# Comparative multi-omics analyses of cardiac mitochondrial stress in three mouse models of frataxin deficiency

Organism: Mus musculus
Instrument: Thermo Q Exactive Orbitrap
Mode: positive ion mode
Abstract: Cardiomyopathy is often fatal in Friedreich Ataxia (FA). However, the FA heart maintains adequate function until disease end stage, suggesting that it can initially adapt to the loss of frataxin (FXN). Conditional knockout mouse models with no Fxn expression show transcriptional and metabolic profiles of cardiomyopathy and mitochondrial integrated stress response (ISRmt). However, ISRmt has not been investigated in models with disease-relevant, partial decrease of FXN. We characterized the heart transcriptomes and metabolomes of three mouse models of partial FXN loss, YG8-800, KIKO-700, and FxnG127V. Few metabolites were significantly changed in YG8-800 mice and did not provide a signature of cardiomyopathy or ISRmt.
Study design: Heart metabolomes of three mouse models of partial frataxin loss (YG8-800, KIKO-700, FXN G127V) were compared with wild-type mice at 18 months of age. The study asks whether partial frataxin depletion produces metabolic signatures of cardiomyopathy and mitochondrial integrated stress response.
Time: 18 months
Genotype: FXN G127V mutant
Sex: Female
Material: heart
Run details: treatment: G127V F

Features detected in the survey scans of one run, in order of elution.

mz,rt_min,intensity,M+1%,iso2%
235.093,12.07,7.6e4,-,-
194.103,12.07,7.4e4,-,-
324.129,12.07,5.1e4,-,-
561.014,12.07,4.1e4,-,-
231.027,12.07,4.0e4,-,-
372.046,12.07,3.5e4,-,-
627.074,12.07,3.5e4,-,-
554.996,12.07,3.5e4,-,-
508.171,12.10,2.1e5,19,-
205.082,12.10,1.4e5,-,-
257.000,12.10,6.9e4,-,-
142.033,12.10,5.4e4,-,-
187.071,12.10,5.4e4,-,-
333.141,12.10,4.9e4,-,-
732.093,12.10,4.8e4,-,-
296.038,12.10,4.5e4,-,-
155.010,12.10,4.0e4,-,-
269.074,12.10,3.3e4,-,-
701.099,12.12,1.7e5,31,-
582.062,12.12,1.3e5,-,-
450.128,12.12,1.2e5,-,-
274.103,12.12,6.1e4,-,-
156.066,12.12,4.4e4,-,-
422.123,12.12,4.3e4,-,-
196.006,12.12,4.2e4,-,-
754.075,12.12,3.9e4,-,-
309.129,12.12,3.6e4,-,-
842.119,12.12,3.4e4,-,-
386.061,12.12,3.3e4,-,-
267.024,12.14,4.1e4,-,-
808.248,12.14,3.4e4,-,-
191.066,12.16,2.5e5,-,-
176.055,12.16,8.0e4,-,-
519.040,12.16,6.2e4,-,-
184.028,12.16,4.5e4,-,-
497.057,12.18,1.8e5,-,-
339.070,12.18,1.8e5,-,-
466.063,12.18,1.6e5,-,-
406.039,12.18,9.9e4,-,-
223.075,12.18,9.6e4,-,-
353.062,12.20,3.2e5,-,-
384.057,12.20,9.4e4,-,-
334.090,12.20,5.6e4,-,-
261.120,12.20,5.2e4,-,-
477.061,12.20,4.4e4,-,-
212.052,12.20,4.2e4,-,-
398.109,12.20,3.6e4,-,-
114.063,12.20,3.5e4,-,-
347.025,12.22,1.1e5,-,-
166.052,12.22,6.3e4,-,-
771.115,12.22,5.5e4,-,-
195.088,12.22,5.3e4,-,-
375.044,12.22,4.5e4,-,-
213.016,12.22,3.6e4,-,-
260.197,12.24,3.9e5,-,-
234.025,12.24,2.1e5,-,-
345.250,12.24,1.8e5,21,-
315.080,12.24,1.2e5,-,-
536.080,12.24,1.2e5,-,-
213.040,12.24,1.0e5,-,-
327.029,12.24,8.8e4,-,-
337.172,12.24,6.0e4,-,-
446.066,12.24,5.3e4,-,-
315.059,12.24,4.9e4,-,-
83.063,12.24,4.7e4,-,-
600.052,12.24,4.4e4,-,-
445.061,12.24,4.2e4,-,-
173.129,12.24,4.1e4,-,-
558.062,12.24,4.1e4,-,-
133.105,12.24,3.7e4,-,-
342.070,12.26,2.5e5,-,-
423.079,12.26,2.3e5,-,-
322.074,12.26,2.1e5,-,-
216.015,12.26,8.6e4,-,-
195.017,12.26,6.8e4,-,-
516.084,12.26,5.2e4,-,-
239.032,12.26,3.6e4,-,-
125.090,12.26,3.2e4,-,-
661.055,12.29,5.2e4,-,-
639.073,12.31,3.1e5,16,-
159.113,12.31,1.9e5,-,-
293.098,12.31,1.8e5,-,-
569.057,12.31,1.5e5,-,-
752.073,12.31,1.0e5,-,-
194.048,12.31,9.9e4,-,-
510.028,12.31,9.1e4,-,-
732.078,12.31,8.0e4,-,-
423.131,12.31,7.5e4,-,-
296.098,12.31,7.0e4,-,-
468.126,12.31,6.9e4,-,-
684.120,12.31,6.2e4,-,-
261.200,12.31,5.6e4,-,-
279.072,12.31,5.4e4,-,-
263.124,12.31,4.9e4,-,-
210.076,12.31,4.2e4,-,-
615.155,12.33,2.1e5,23,-
287.100,12.33,4.5e4,-,-
456.078,12.33,4.5e4,-,-
287.064,12.33,3.5e4,-,-
194.033,12.33,3.3e4,-,-
855.067,12.35,2.1e5,26,-
262.069,12.37,1.6e5,-,-
389.132,12.37,1.3e5,-,-
491.033,12.37,8.9e4,-,-
428.007,12.37,5.6e4,-,-
263.087,12.37,5.1e4,-,-
877.048,12.37,4.6e4,-,-
507.011,12.37,3.9e4,-,-
267.024,12.39,5.2e4,-,-
672.072,12.39,4.1e4,-,-
286.069,12.39,3.6e4,-,-
749.107,12.39,3.3e4,-,-
405.009,12.41,5.9e4,-,-
177.087,12.41,4.9e4,-,-
689.212,12.41,4.5e4,-,-
338.076,12.41,3.9e4,-,-
625.116,12.43,2.9e5,21,-
684.256,12.43,2.3e5,32,-
874.098,12.43,6.8e4,-,-
472.001,12.43,4.8e4,-,-
233.150,12.43,3.6e4,-,-
335.074,12.45,1.2e5,-,-
270.148,12.45,4.2e4,-,-
205.155,12.48,2.3e5,-,-
630.072,12.48,1.1e5,-,-
422.036,12.48,7.2e4,-,-
323.109,12.50,1.2e5,-,-
469.050,12.50,1.0e5,-,-
776.084,12.50,8.9e4,-,-
484.277,12.50,8.1e4,-,-
612.181,12.50,4.3e4,-,-
629.207,12.50,3.8e4,-,-
795.116,12.50,3.7e4,-,-
250.092,12.52,8.3e4,-,-
241.155,12.52,4.8e4,-,-
697.101,12.52,4.2e4,-,-
371.037,12.54,2.2e5,-,-
706.067,12.54,5.2e4,-,-
163.050,12.54,5.0e4,-,-
178.072,12.54,3.7e4,-,-
212.085,12.54,3.4e4,-,-
144.066,12.56,2.9e5,-,-
168.066,12.56,1.6e5,-,-
509.099,12.56,6.9e4,-,-
490.074,12.56,6.9e4,-,-
247.048,12.56,5.4e4,-,-
447.034,12.56,5.1e4,-,-
279.006,12.56,4.3e4,-,-
206.067,12.56,3.5e4,-,-
191.066,12.58,3.3e5,-,-
364.100,12.58,2.6e5,12,-
247.094,12.58,2.5e5,13,-
253.008,12.58,1.5e5,-,-
221.077,12.58,9.4e4,-,-
226.038,12.58,8.4e4,-,-
260.011,12.58,6.7e4,-,-
707.098,12.58,4.8e4,-,-
227.100,12.58,4.1e4,-,-
248.088,12.58,4.0e4,-,-
240.925,12.58,3.7e4,-,-
252.071,12.58,3.6e4,-,-
195.003,12.58,3.4e4,-,-
231.027,12.60,1.9e5,-,-
414.884,12.60,1.3e5,-,-
373.912,12.60,1.0e5,-,-
433.887,12.60,9.6e4,-,-
438.843,12.60,9.0e4,-,-
357.934,12.60,8.4e4,-,-
97.028,12.60,6.5e4,-,-
528.839,12.60,4.0e4,-,-
350.075,12.60,3.6e4,-,-
203.007,12.60,3.5e4,-,-
300.084,12.62,3.9e5,10,-
146.980,12.62,2.6e5,-,-
202.108,12.62,1.9e5,-,-
416.860,12.62,1.9e5,-,-
346.041,12.62,1.4e5,-,-
688.067,12.62,1.3e5,-,-
248.053,12.62,1.2e5,-,-
336.894,12.62,1.1e5,-,-
430.862,12.62,1.1e5,-,-
218.984,12.62,9.4e4,-,-
213.016,12.62,8.4e4,-,-
480.937,12.62,6.5e4,-,-
401.061,12.62,5.9e4,-,-
353.921,12.62,4.0e4,-,-
631.067,12.62,3.8e4,-,-
196.961,12.64,1.1e5,-,-
192.033,12.64,5.7e4,-,-
497.964,12.64,4.4e4,-,-
123.044,12.64,3.4e4,-,-
116.011,12.66,4.0e5,-,-
98.984,12.66,2.7e5,-,-
120.966,12.66,3.6e4,-,-
424.038,12.66,3.5e4,-,-
382.960,12.68,6.8e4,-,-
710.049,12.68,5.6e4,-,-
180.087,12.70,3.4e5,-,-
584.090,12.70,1.9e5,16,-
359.014,12.70,1.0e5,-,-
517.120,12.70,4.4e4,-,-
210.076,12.70,4.2e4,-,-
342.140,12.70,3.8e4,-,-
188.092,12.70,3.4e4,-,-
242.043,12.72,4.6e5,-,-
224.032,12.72,4.0e5,-,-
239.139,12.72,1.5e5,-,-
265.009,12.72,1.1e5,-,-
416.873,12.72,7.9e4,-,-
288.084,12.72,6.6e4,-,-
248.032,12.72,5.5e4,-,-
341.004,12.72,5.3e4,-,-
405.079,12.72,4.8e4,-,-
252.063,12.72,4.4e4,-,-
399.986,12.72,4.3e4,-,-
606.072,12.72,3.7e4,-,-
246.998,12.72,3.5e4,-,-
320.020,12.72,3.4e4,-,-
402.056,12.74,2.2e5,-,-
81.034,12.74,9.5e4,-,-
263.053,12.74,8.9e4,-,-
494.938,12.74,8.0e4,-,-
423.090,12.74,5.2e4,-,-
114.063,12.74,4.1e4,-,-
197.092,12.74,3.3e4,-,-
485.046,12.77,3.8e5,16,-
298.993,12.77,1.9e5,-,-
545.013,12.77,1.6e5,18,-
566.995,12.77,1.4e5,-,-
520.084,12.77,3.3e4,-,-
478.960,12.79,7.5e4,-,-
467.035,12.79,5.6e4,-,-
304.079,12.79,5.3e4,-,-
846.309,12.79,4.5e4,-,-
819.044,12.79,3.9e4,-,-
366.081,12.79,3.4e4,-,-
805.042,12.81,3.5e4,-,-
306.095,12.83,4.3e5,9,-
827.025,12.83,5.7e4,-,-
408.090,12.83,4.0e4,-,-
145.134,12.83,4.0e4,-,-
127.039,12.85,1.9e5,-,-
803.079,12.85,1.5e5,27,-
262.140,12.85,1.2e5,-,-
145.050,12.85,9.3e4,-,-
382.111,12.85,6.5e4,-,-
559.014,12.85,6.0e4,-,-
214.099,12.85,3.4e4,-,-
781.097,12.87,1.6e5,20,-
284.053,12.87,1.6e5,-,-
226.019,12.87,5.7e4,-,-
158.118,12.87,3.9e4,-,-
266.042,12.89,2.7e5,9,-
167.082,12.89,8.3e4,-,-
538.094,12.89,6.6e4,-,-
177.102,12.89,5.3e4,-,-
154.086,12.89,4.2e4,-,-
150.092,12.89,4.2e4,-,-
494.107,12.89,3.7e4,-,-
182.093,12.89,3.4e4,-,-
200.092,12.89,3.4e4,-,-
374.096,12.89,3.2e4,-,-
631.150,12.91,7.1e4,-,-
266.160,12.91,5.0e4,-,-
269.116,12.91,3.9e4,-,-
322.090,12.93,4.6e5,9,-
825.061,12.93,9.7e4,-,-
199.108,12.93,5.0e4,-,-
290.146,12.93,4.3e4,-,-
559.159,12.93,3.4e4,-,-
565.031,12.95,1.4e5,-,-
273.037,12.95,7.7e4,-,-
219.005,12.95,6.6e4,-,-
130.123,12.95,5.1e4,-,-
221.150,12.98,1.6e5,-,-
114.070,13.02,4.4e4,-,-
578.926,13.02,3.9e4,-,-
114.063,13.02,3.3e4,-,-
402.978,13.04,1.7e5,-,-
305.001,13.04,1.6e5,-,-
313.030,13.04,3.7e4,-,-
424.960,13.04,3.4e4,-,-
360.140,13.06,4.5e4,-,-
427.095,13.06,4.1e4,-,-
316.961,13.08,8.2e4,-,-
330.073,13.08,6.1e4,-,-
263.028,13.08,5.8e4,-,-
373.912,13.11,8.4e4,-,-
416.873,13.11,7.2e4,-,-
414.885,13.11,6.9e4,-,-
370.053,13.11,4.1e4,-,-
297.917,13.11,3.5e4,-,-
358.876,13.11,3.4e4,-,-
243.074,13.11,3.4e4,-,-
193.002,13.11,3.4e4,-,-
380.858,13.11,3.3e4,-,-
142.948,13.13,2.9e5,-,-
151.626,13.13,1.2e5,-,-
240.925,13.13,1.2e5,-,-
234.077,13.13,1.0e5,-,-
183.975,13.13,9.7e4,-,-
300.984,13.13,6.0e4,-,-
164.930,13.13,5.0e4,-,-
452.844,13.13,4.5e4,-,-
164.008,13.13,4.4e4,-,-
395.894,13.13,3.6e4,-,-
275.935,13.13,3.5e4,-,-
688.138,13.15,1.8e5,26,-
262.907,13.15,1.2e5,-,-
190.098,13.15,6.3e4,-,-
436.866,13.15,3.6e4,-,-
460.837,13.17,3.7e4,-,-
379.916,13.17,3.4e4,-,-
284.197,13.17,3.3e4,-,-
160.076,13.19,9.4e4,-,-
416.374,13.19,6.5e4,-,-
178.993,13.19,6.4e4,-,-
386.047,13.21,3.1e5,10,-
103.087,13.21,1.3e5,-,-
311.979,13.21,4.6e4,-,-
214.029,13.21,3.3e4,-,-
255.029,13.23,3.8e4,-,-
478.961,13.23,3.2e4,-,-
346.125,13.25,6.0e4,-,-
204.148,13.25,5.2e4,-,-
74.071,13.25,3.6e4,-,-
190.108,13.28,2.8e5,-,-
617.101,13.28,1.3e5,-,-
727.124,13.28,5.8e4,-,-
188.116,13.28,4.9e4,-,-
437.988,13.28,3.6e4,-,-
188.128,13.28,3.4e4,-,-
375.224,13.30,4.4e4,-,-
266.069,13.30,3.8e4,-,-
589.045,13.30,3.4e4,-,-
646.078,13.32,1.4e5,17,-
366.096,13.32,7.3e4,-,-
906.108,13.32,4.4e4,-,-
827.093,13.32,4.2e4,-,-
153.041,13.32,3.4e4,-,-
322.090,13.34,2.8e5,-,-
884.125,13.34,1.2e5,-,-
402.056,13.34,7.0e4,-,-
278.051,13.36,6.9e4,-,-
261.026,13.36,6.2e4,-,-
176.071,13.36,4.2e4,-,-
155.118,13.36,3.8e4,-,-
118.065,13.36,3.7e4,-,-
243.016,13.36,3.7e4,-,-
259.191,13.36,3.5e4,-,-
584.089,13.38,3.5e5,21,-
168.066,13.38,2.2e5,-,-
248.032,13.38,1.1e5,-,-
538.093,13.38,9.8e4,-,-
804.083,13.38,5.1e4,-,-
116.011,13.38,4.3e4,-,-
503.057,13.40,4.2e5,16,-
302.064,13.40,2.5e5,-,-
345.016,13.40,7.2e4,-,-
485.045,13.40,5.3e4,-,-
191.082,13.40,4.7e4,-,-
180.102,13.40,4.0e4,-,-
688.067,13.40,3.8e4,-,-
885.129,13.40,3.2e4,-,-
306.095,13.42,3.6e5,9,-
359.085,13.42,2.8e5,12,-
242.042,13.42,2.7e5,-,-
109.029,13.42,2.5e5,-,-
405.010,13.42,2.3e5,-,-
185.129,13.42,1.8e5,-,-
125.107,13.42,1.3e5,-,-
364.100,13.42,1.1e5,-,-
298.993,13.42,1.1e5,-,-
340.011,13.42,1.1e5,-,-
251.185,13.42,9.8e4,-,-
665.040,13.42,9.2e4,-,-
145.050,13.42,8.1e4,-,-
224.032,13.42,6.6e4,-,-
140.995,13.42,6.2e4,-,-
179.010,13.42,5.8e4,-,-
85.028,13.42,5.3e4,-,-
163.076,13.42,4.7e4,-,-
192.066,13.42,3.8e4,-,-
185.077,13.42,3.6e4,-,-
279.061,13.42,3.4e4,-,-
382.111,13.42,3.3e4,-,-
255.098,13.44,4.0e5,-,-
803.079,13.44,2.3e5,-,-
819.044,13.44,5.5e4,-,-
201.124,13.44,4.9e4,-,-
148.080,13.44,4.6e4,-,-
156.102,13.44,4.4e4,-,-
114.062,13.44,4.0e4,-,-
252.144,13.46,7.1e4,-,-
545.027,13.46,4.1e4,-,-
153.139,13.46,3.6e4,-,-
472.125,13.46,3.4e4,-,-
177.066,13.48,5.5e4,-,-
324.033,13.48,4.5e4,-,-
173.071,13.48,4.1e4,-,-
